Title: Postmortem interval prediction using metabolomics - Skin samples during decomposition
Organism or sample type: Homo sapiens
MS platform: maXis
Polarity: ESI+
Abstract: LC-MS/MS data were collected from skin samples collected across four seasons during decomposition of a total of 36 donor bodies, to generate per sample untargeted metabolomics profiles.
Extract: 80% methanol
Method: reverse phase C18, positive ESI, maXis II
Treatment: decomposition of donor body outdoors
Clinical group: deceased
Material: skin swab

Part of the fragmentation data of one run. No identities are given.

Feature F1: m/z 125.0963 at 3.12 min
+++ (33-100%) at m/z 125.094.
++ (8-33%) at m/z 81.071	95.088	97.105.
+ (0-8%) at m/z 83.083.

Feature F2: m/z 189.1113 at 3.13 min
+++ (33-100%) at m/z 189.108.
++ (8-33%) at m/z 83.076	93.068	97.095	99.079	125.090	135.001	170.100	172.099	173.091.

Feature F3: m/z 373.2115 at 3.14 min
+++ (33-100%) at m/z 89.063	133.082	149.055	173.070	181.092	267.160	353.230	371.050.
++ (8-33%) at m/z 87.031	107.080	121.068	133.060	167.091	177.112	203.127	210.104	211.166	283.160	331.172	363.738	371.208	371.245.

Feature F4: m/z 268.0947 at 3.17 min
+++ (33-100%) at m/z 97.055	99.042	100.050	110.086	113.017	137.096	178.121	182.125	191.096	207.138	209.069	209.125	211.114	223.123	231.136	249.141	249.178	250.134	250.160	251.054	251.150	252.159.

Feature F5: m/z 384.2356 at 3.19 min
+++ (33-100%) at m/z 89.059	133.086	177.114.
++ (8-33%) at m/z 102.071	117.086	155.091	172.052	175.102	178.113	221.127	265.171	309.198.
+ (0-8%) at m/z 80.045	107.071	147.105	160.133	175.019	211.075	243.162	283.163	365.111	382.194.

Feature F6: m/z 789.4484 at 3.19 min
+++ (33-100%) at m/z 789.445.
+ (0-8%) at m/z 107.089	108.058	133.099	159.107	178.169	185.108	221.145	237.084	339.212	357.103	363.661	458.241	515.612	555.196	574.177	775.211	785.486	785.540	786.467	786.505	787.372.

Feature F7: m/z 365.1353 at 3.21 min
+++ (33-100%) at m/z 365.132.
++ (8-33%) at m/z 121.103	167.066	207.100	233.153	292.193	328.221.
+ (0-8%) at m/z 133.092	136.073	152.051	165.099	208.102	238.119	247.071	289.073	294.110	302.037	305.153	307.086	310.177	322.204	363.160.

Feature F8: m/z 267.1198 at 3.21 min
+++ (33-100%) at m/z 156.089	167.057	168.072	171.119	172.120	185.111	204.103	215.136	231.135	236.140	237.172	239.144	249.076	249.098	249.132	251.130	251.163.
++ (8-33%) at m/z 189.096.

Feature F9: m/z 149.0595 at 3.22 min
+++ (33-100%) at m/z 149.061.
++ (8-33%) at m/z 105.036.

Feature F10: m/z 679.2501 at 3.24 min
+++ (33-100%) at m/z 337.104	365.135.
++ (8-33%) at m/z 338.110	365.088	366.139	367.147.
+ (0-8%) at m/z 91.060	116.069	178.998	235.101	245.111	257.100	267.157	273.109	297.105	301.155	325.126	329.126	365.181	381.159	399.172	463.149.

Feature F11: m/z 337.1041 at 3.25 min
+++ (33-100%) at m/z 105.034	142.120	267.054.
++ (8-33%) at m/z 143.106	144.107	160.985	163.025	163.054	163.108	187.087	196.985	207.045	215.018	230.056	230.077	232.065	233.068	285.061	295.035	317.151	321.137	335.156.

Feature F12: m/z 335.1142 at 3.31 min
+++ (33-100%) at m/z 106.036	135.071	150.054	151.062	160.888	160.991	163.036	176.065	185.048	192.126	197.013	203.108	207.057	215.131	227.200	230.073	230.121	231.065	267.053	285.077	319.121	333.151.

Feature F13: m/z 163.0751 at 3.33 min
+++ (33-100%) at m/z 104.996	105.019	105.035.
++ (8-33%) at m/z 99.076.

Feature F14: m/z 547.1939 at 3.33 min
+++ (33-100%) at m/z 337.106.
++ (8-33%) at m/z 233.081	338.111.
+ (0-8%) at m/z 118.080	245.024	250.184	336.171	337.027	339.111.

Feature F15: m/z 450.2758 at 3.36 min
+++ (33-100%) at m/z 133.087	177.112.
++ (8-33%) at m/z 89.050	89.061	95.044	104.993	133.065	134.085	168.114	177.083	179.109	213.111	215.046	221.135	230.105	239.132	239.158	252.115	293.190	342.091	354.187	413.177.

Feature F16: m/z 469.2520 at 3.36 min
+++ (33-100%) at m/z 103.040	261.112.
++ (8-33%) at m/z 160.985	172.129	177.073	177.106	181.013	201.113	231.045	231.104	233.079	235.094	257.220	277.061	294.007	302.076	315.163	350.222	435.200	453.239	467.216	467.258.

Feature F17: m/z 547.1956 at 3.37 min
+++ (33-100%) at m/z 337.100.
++ (8-33%) at m/z 233.081	338.102.
+ (0-8%) at m/z 133.088	192.052	233.040	336.995	337.049	338.158	471.191	545.221.

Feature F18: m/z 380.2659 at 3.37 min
+++ (33-100%) at m/z 142.123	284.211	380.264.
++ (8-33%) at m/z 105.023	105.063	115.071	142.089	142.146	172.126	178.098	187.108	195.123	239.094	245.171	264.158	271.176	277.105	280.095	282.183	285.040	323.132	333.167.

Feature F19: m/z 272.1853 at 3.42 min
+++ (33-100%) at m/z 272.183.
++ (8-33%) at m/z 98.098	254.149.
+ (0-8%) at m/z 95.088	98.982	99.086	110.101	117.078	143.963	149.065	150.034	154.089	166.079	166.156	171.124	184.100	194.157	196.170	208.116	211.092	243.169	255.171.

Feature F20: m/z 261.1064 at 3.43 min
+++ (33-100%) at m/z 261.105.
++ (8-33%) at m/z 107.084	172.846	242.099.
+ (0-8%) at m/z 97.102	158.109	163.096	187.117	187.145	190.158	203.061	214.072	215.118	225.155	226.145	227.138	228.132	229.082	246.096	257.197.

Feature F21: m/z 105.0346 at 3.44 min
+++ (33-100%) at m/z 105.034.
++ (8-33%) at m/z 88.040.

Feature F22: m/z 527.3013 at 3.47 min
+++ (33-100%) at m/z 89.061	133.085	177.108	181.038	181.056	527.294.
++ (8-33%) at m/z 103.043	168.113	175.070	188.086	203.039	228.159	253.119	255.052	283.169	288.138	309.165	313.128	325.098	329.169	351.162	465.118.

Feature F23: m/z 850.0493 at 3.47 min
+++ (33-100%) at m/z 807.998.
++ (8-33%) at m/z 105.072	195.096	217.120	219.122	219.140	230.920	236.955	299.927	319.922	410.073	543.952	675.984	807.843	808.869	808.973	809.015	847.445.
+ (0-8%) at m/z 155.978	343.088	427.179	495.322.

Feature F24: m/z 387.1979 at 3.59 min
+++ (33-100%) at m/z 387.196.
++ (8-33%) at m/z 369.208	385.222.
+ (0-8%) at m/z 91.072	95.049	103.063	133.087	137.130	167.007	169.108	189.113	192.095	204.141	223.129	227.131	254.162	259.176	325.182	351.211	357.137	369.232	371.204.

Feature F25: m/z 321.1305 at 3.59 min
+++ (33-100%) at m/z 321.130.
++ (8-33%) at m/z 148.043	178.090	193.096	205.078	219.875	260.148	263.112	287.150	305.170	319.220.
+ (0-8%) at m/z 179.219	229.138	245.219	289.170	303.118	319.152.

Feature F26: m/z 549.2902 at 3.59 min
+++ (33-100%) at m/z 337.105.
++ (8-33%) at m/z 233.081	337.057	338.108	549.291.
+ (0-8%) at m/z 153.057	163.078	181.037	227.122	234.079	250.124	261.123	307.076	337.023	339.106	339.185	356.117	365.137	433.203	467.281	485.327	547.281.

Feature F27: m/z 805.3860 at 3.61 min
+++ (33-100%) at m/z 98.986	107.049	115.038	211.107	283.165	307.176	511.271.
++ (8-33%) at m/z 93.077	97.025	159.119	167.108	189.127	227.135	243.169	343.156	355.060	374.163	387.206	433.226	551.843	576.207	593.297.

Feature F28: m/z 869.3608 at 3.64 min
+++ (33-100%) at m/z 181.047	317.167	343.102.
++ (8-33%) at m/z 95.054	105.069	107.040	107.053	159.117	182.045	184.110	209.080	234.080	235.098	237.114	239.122	241.055	263.173	269.187	281.138	344.115	659.255	867.441.

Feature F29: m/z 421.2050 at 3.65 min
+++ (33-100%) at m/z 98.985	211.096.
++ (8-33%) at m/z 89.065	105.026	123.043	147.055	149.051	155.104	182.012	212.108	223.059	227.125	233.080	265.168	279.109	303.204	330.059	361.160	401.177	419.116	419.182	419.254.

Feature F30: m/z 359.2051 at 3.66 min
+++ (33-100%) at m/z 163.075.
++ (8-33%) at m/z 89.050	105.029	164.080	179.108	357.293.
+ (0-8%) at m/z 95.088	111.079	125.084	154.987	164.056	196.127	197.019	203.130	216.139	221.111	241.145	242.117	245.132	339.178	342.220	357.271.

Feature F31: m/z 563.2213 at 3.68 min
+++ (33-100%) at m/z 337.102.
++ (8-33%) at m/z 249.107	338.101.
+ (0-8%) at m/z 250.122	335.188	336.994	337.195.

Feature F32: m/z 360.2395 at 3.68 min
+++ (33-100%) at m/z 163.079.
++ (8-33%) at m/z 97.104	98.987	108.093	130.118	131.064	150.088	164.057	164.078	167.062	177.114	187.177	190.058	206.114	275.200	283.170	291.130	307.170	314.202	341.262	343.137	347.133.

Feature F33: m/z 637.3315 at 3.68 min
+++ (33-100%) at m/z 637.334.
++ (8-33%) at m/z 249.117.
+ (0-8%) at m/z 95.050	101.060	113.063	175.080	177.119	181.119	221.138	227.138	237.006	256.136	285.110	291.104	368.202	399.197	409.217	427.116	444.192	567.193	584.318	635.308.

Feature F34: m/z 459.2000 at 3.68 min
+++ (33-100%) at m/z 233.039	233.076	249.110.
++ (8-33%) at m/z 89.064	150.066	152.053	168.047	173.116	234.062	234.085	249.040	250.115	266.182	272.150	283.166	285.951	303.094	308.165	309.202	311.229	331.157	457.222.

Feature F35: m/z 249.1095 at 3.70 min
+++ (33-100%) at m/z 249.107.
++ (8-33%) at m/z 118.993.
+ (0-8%) at m/z 107.053	173.077	174.071	188.166	233.113.

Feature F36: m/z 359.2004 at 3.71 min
+++ (33-100%) at m/z 163.072.
++ (8-33%) at m/z 97.068	105.035	113.036	137.071	149.060	161.126	164.084	173.135	177.121	191.031	192.139	223.081	243.160	248.134	249.072	255.160	263.000	313.200	326.160	350.188	357.073.

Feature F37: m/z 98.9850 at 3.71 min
+++ (33-100%) at m/z 98.984.
++ (8-33%) at m/z 97.480.

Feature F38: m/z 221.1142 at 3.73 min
+++ (33-100%) at m/z 221.114.
++ (8-33%) at m/z 105.033	161.008	163.104	194.153	217.053.

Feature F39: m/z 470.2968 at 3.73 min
+++ (33-100%) at m/z 133.090	177.113	215.090	215.131	216.131	261.106	435.250	453.246.
++ (8-33%) at m/z 98.989	155.099	181.050	197.116	229.061	233.080	243.198	259.149	267.163	290.204	317.150	345.102	409.268	436.242.

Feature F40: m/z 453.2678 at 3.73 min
+++ (33-100%) at m/z 215.126	451.275.
++ (8-33%) at m/z 89.058	103.035	109.031	133.072	181.136	189.121	193.088	196.060	216.129	273.073	297.131	303.189	304.173	308.165	311.220	341.202	347.202	436.267	450.332	451.219.

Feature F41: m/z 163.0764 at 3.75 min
+++ (33-100%) at m/z 105.028	139.989.

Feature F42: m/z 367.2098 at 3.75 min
+++ (33-100%) at m/z 195.099	365.138.
++ (8-33%) at m/z 226.146	293.197	349.196	365.084	365.191.
+ (0-8%) at m/z 93.066	99.080	117.095	165.144	175.095	180.142	218.077	231.152	243.086	294.218	311.198	324.148	349.138	350.131	365.020.

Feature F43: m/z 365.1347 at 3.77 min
+++ (33-100%) at m/z 365.131.
++ (8-33%) at m/z 243.098	363.172.
+ (0-8%) at m/z 83.075	107.081	140.102	151.024	155.065	173.101	182.122	187.136	189.110	189.122	213.099	224.141	267.164	272.196	295.079	305.146	306.132	349.201	363.202.

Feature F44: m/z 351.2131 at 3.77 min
+++ (33-100%) at m/z 351.212.
++ (8-33%) at m/z 349.193.
+ (0-8%) at m/z 95.083	123.029	131.088	149.063	159.079	179.143	185.125	201.010	211.097	254.190	257.147	277.219	281.090	295.227	300.120	305.118	313.149	317.188	333.179	335.100.

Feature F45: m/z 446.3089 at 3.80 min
+++ (33-100%) at m/z 446.308.
++ (8-33%) at m/z 160.093	167.067	169.098	177.059	181.120	189.166	227.125	228.179	229.112	233.081	234.066	240.138	243.137	246.188	258.176	260.194	315.092	332.196	332.227	412.218	444.307.

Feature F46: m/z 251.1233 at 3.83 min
+++ (33-100%) at m/z 251.121.
+ (0-8%) at m/z 98.986	99.038	109.086	151.106	209.098.

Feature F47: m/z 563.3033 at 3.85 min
+++ (33-100%) at m/z 563.301.
++ (8-33%) at m/z 337.112	351.100	351.145	365.134	366.135.
+ (0-8%) at m/z 101.045	166.085	183.110	239.128	255.114	278.098	298.207	306.127	363.173	375.203	420.243	437.232	488.334	545.354	560.277	561.278.

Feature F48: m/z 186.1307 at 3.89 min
+++ (33-100%) at m/z 163.114	186.129.
++ (8-33%) at m/z 105.032	121.104	123.067	127.090	136.930	145.129	157.087	159.070	163.067	163.950	164.112	181.130.

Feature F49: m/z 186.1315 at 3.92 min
+++ (33-100%) at m/z 163.113	181.126	186.132.
++ (8-33%) at m/z 95.089	127.086	146.111	163.085	164.107	167.090	167.123	169.084	169.095	182.130.

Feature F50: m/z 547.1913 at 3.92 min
+++ (33-100%) at m/z 337.104.
++ (8-33%) at m/z 233.079	338.105	545.332.
+ (0-8%) at m/z 85.105	167.107	184.190	233.989	297.112	303.199	334.155	337.017	365.071	378.223	396.186.

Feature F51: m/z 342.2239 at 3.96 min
+++ (33-100%) at m/z 342.223.
++ (8-33%) at m/z 163.076.
+ (0-8%) at m/z 90.959	135.081	149.055	151.064	165.073	170.082	173.071	175.089	180.143	183.075	185.132	197.003	210.146	215.915	222.106	269.116	271.135	307.182	323.171	323.215.

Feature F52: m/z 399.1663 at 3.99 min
+++ (33-100%) at m/z 149.060	189.074	233.106	293.103.
++ (8-33%) at m/z 99.051	106.034	140.071	155.112	179.071	191.120	193.070	205.114	211.071	225.024	228.121	254.146	261.013	263.134	331.074	337.136	363.185	397.203.

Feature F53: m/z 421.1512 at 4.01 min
+++ (33-100%) at m/z 149.060	185.123	199.129	233.068	261.116	289.169	405.201	419.206	419.254	421.150.
++ (8-33%) at m/z 86.098	93.067	163.052	167.105	173.119	180.973	191.072	193.016	275.179	308.140	367.236	405.279.

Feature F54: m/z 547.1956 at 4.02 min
+++ (33-100%) at m/z 261.106	337.101.
++ (8-33%) at m/z 119.063	163.064	163.086	173.080	223.121	229.058	251.084	253.138	310.154	311.067	311.159	312.256	319.230	322.138	339.162	349.072	397.216	490.341	493.206	545.338.

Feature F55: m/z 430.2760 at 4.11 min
+++ (33-100%) at m/z 227.130	413.213	430.270.
++ (8-33%) at m/z 95.086	106.042	107.081	153.095	163.050	171.100	173.099	189.115	228.131	243.120	245.140	251.121	296.197	297.240	299.173	410.208	414.206.
+ (0-8%) at m/z 166.162	244.178.

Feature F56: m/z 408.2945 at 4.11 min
+++ (33-100%) at m/z 170.152	217.143	388.242.
++ (8-33%) at m/z 81.063	94.059	121.098	133.082	165.092	167.086	177.128	198.108	217.121	218.151	239.103	245.117	246.134	251.078	337.278	369.229	370.230	380.276	391.107.

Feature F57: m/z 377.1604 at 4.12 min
+++ (33-100%) at m/z 258.103.
++ (8-33%) at m/z 105.036	149.063	160.990	179.000	191.067	197.011	215.025	259.098	277.074	295.087	296.086	313.096.
+ (0-8%) at m/z 106.032	139.095	178.977	189.049	197.084	241.147	255.050	278.078	359.255.

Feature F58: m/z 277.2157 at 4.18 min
+++ (33-100%) at m/z 91.052	93.072	99.076	105.072	117.072	129.040	147.856	149.141	155.091	163.112	173.126	191.081	205.086	207.114	219.093	222.105	231.209	233.134	239.040	242.187	259.201	260.151.

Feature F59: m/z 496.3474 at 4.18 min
+++ (33-100%) at m/z 259.091	261.108.
++ (8-33%) at m/z 170.156	260.099	262.116	493.279	496.350.
+ (0-8%) at m/z 99.036	130.052	141.085	159.104	170.032	199.105	219.119	253.139	261.184	277.194	289.152	303.012	370.256	377.143	459.257.

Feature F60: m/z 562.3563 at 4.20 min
+++ (33-100%) at m/z 562.349.
++ (8-33%) at m/z 237.159.
+ (0-8%) at m/z 127.111	177.117	227.050	231.141	232.206	233.062	271.151	295.226	321.141	323.148	324.167	337.103	351.206	353.220	354.224	370.160	387.304	548.215	560.304	560.336.

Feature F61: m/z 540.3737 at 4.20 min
+++ (33-100%) at m/z 170.152.
++ (8-33%) at m/z 98.980	170.128	171.144	171.156	537.340	538.306	538.349.
+ (0-8%) at m/z 170.916	180.098	199.127	211.111	214.151	227.933	267.120	277.070	286.168	293.207	301.177	312.225	333.164	385.171.

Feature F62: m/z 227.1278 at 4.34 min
+++ (33-100%) at m/z 109.100	123.051	127.101	133.108	149.069	155.106	181.127	183.070	191.150	193.124	209.103	209.157	211.105.
++ (8-33%) at m/z 97.097	190.191.

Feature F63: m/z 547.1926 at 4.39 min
+++ (33-100%) at m/z 337.106	338.106.
++ (8-33%) at m/z 233.073	273.198	291.191	292.229	337.266	365.154	545.298.
+ (0-8%) at m/z 131.077	155.112	185.134	255.151	289.152	292.186	293.184	309.160	309.284	335.177	356.287	415.138	545.263.
